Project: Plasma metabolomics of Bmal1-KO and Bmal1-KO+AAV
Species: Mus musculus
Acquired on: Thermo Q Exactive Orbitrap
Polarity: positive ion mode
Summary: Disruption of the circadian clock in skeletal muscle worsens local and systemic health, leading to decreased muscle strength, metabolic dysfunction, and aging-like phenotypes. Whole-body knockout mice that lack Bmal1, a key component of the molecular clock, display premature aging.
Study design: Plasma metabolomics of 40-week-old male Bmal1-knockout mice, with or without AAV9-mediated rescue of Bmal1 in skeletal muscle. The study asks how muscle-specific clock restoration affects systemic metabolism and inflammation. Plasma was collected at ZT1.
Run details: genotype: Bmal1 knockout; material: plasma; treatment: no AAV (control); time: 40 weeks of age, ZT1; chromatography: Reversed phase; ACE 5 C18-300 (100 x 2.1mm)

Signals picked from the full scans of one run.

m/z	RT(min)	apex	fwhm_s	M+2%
73.065	0.66	1.8e5	4	-
111.117	0.66	1.7e5	34	-
118.035	0.66	1.6e5	4	-
93.016	0.66	1.6e5	2	-
97.992	0.66	1.5e5	1	-
201.973	0.66	1.5e5	3	-
106.963	0.66	1.4e5	3	-
166.986	0.66	1.4e5	3	-
372.101	0.66	1.0e5	32	-
95.086	0.66	1.0e5	4	-
170.040	0.66	9.7e4	3	-
163.002	0.66	9.2e4	3	-
190.002	0.66	9.0e4	3	-
244.946	0.66	8.9e4	4	-
234.960	0.66	6.2e5	4	14
214.917	0.66	5.7e5	3	-
133.097	0.66	4.7e5	2	-
116.071	0.66	3.6e5	2	-
129.052	0.66	3.6e5	6	-
257.976	0.66	2.5e5	3	-
330.930	0.66	8.7e4	2	-
157.083	0.66	3.5e5	6	-
346.907	0.66	9.9e4	2	-
328.897	0.66	9.2e4	2	-
130.086	0.67	2.5e5	3	-
266.927	0.67	3.9e5	1	14
268.959	0.67	3.6e5	1	25
284.937	0.67	3.2e5	1	-
83.022	0.67	2.7e5	35	-
282.904	0.67	2.6e5	1	-
418.878	0.67	2.1e5	1	-
420.901	0.67	9.2e4	1	-
250.949	0.67	8.5e4	1	-
156.042	0.67	6.4e5	3	-
334.913	0.67	5.5e5	1	-
170.957	0.67	4.2e5	2	-
402.901	0.67	3.7e5	1	-
154.980	0.67	3.3e5	1	-
318.936	0.67	3.0e5	1	28
470.888	0.67	2.5e5	1	-
350.891	0.67	2.5e5	1	-
674.849	0.67	1.9e5	1	-
386.924	0.67	1.9e5	1	28
606.862	0.67	1.8e5	1	-
538.876	0.67	1.8e5	1	-
136.969	0.67	1.8e5	1	-
742.837	0.67	1.4e5	1	-
486.865	0.67	1.3e5	1	-
454.911	0.67	1.3e5	1	-
522.898	0.67	1.2e5	1	-
658.873	0.67	9.9e4	1	-
554.852	0.67	9.6e4	1	-
690.826	0.67	9.1e4	1	-
810.824	0.68	1.0e5	1	-
492.882	0.68	7.0e5	2	-
476.905	0.68	6.7e5	2	19
544.892	0.68	5.9e5	2	19
304.894	0.68	3.3e5	2	-
816.842	0.68	2.7e5	2	19
657.871	0.68	9.2e4	1	-
560.869	0.68	5.5e5	2	-
628.856	0.68	5.3e5	2	-
612.880	0.68	5.2e5	2	20
680.867	0.68	4.3e5	2	23
748.855	0.68	4.1e5	2	20
764.831	0.68	3.9e5	2	-
884.829	0.68	2.3e5	2	18
900.806	0.68	1.6e5	2	-
691.865	0.68	1.0e5	2	-
725.859	0.68	1.0e5	1	-
576.844	0.68	9.5e4	2	-
696.844	0.69	4.6e5	2	-
832.818	0.69	2.6e5	2	-
440.869	0.69	1.9e5	2	-
372.882	0.69	1.4e5	2	-
952.817	0.69	1.0e5	2	-
793.845	0.69	8.9e4	1	-
665.858	0.69	1.6e5	2	-
699.852	0.69	1.5e5	2	-
733.847	0.69	1.5e5	2	-
413.265	0.69	1.5e5	6	-
151.073	0.69	1.5e5	6	-
801.833	0.69	1.3e5	2	-
767.840	0.69	1.3e5	2	-
508.855	0.69	1.2e5	2	-
835.825	0.69	1.0e5	2	-
631.865	0.69	1.0e5	2	-
759.852	0.69	9.5e4	1	-
712.818	0.69	9.4e4	2	-
968.793	0.69	9.4e4	2	-
239.161	0.69	2.7e5	6	-
82.027	0.69	1.2e5	5	-
136.073	0.69	1.1e5	6	-
181.083	0.69	1.0e5	5	-
644.829	0.69	9.1e4	2	-
177.088	0.69	8.8e4	4	-
167.068	0.69	8.8e4	3	-
239.088	0.70	2.1e5	7	-
179.104	0.70	1.1e5	7	-
771.350	0.70	8.9e4	2	-
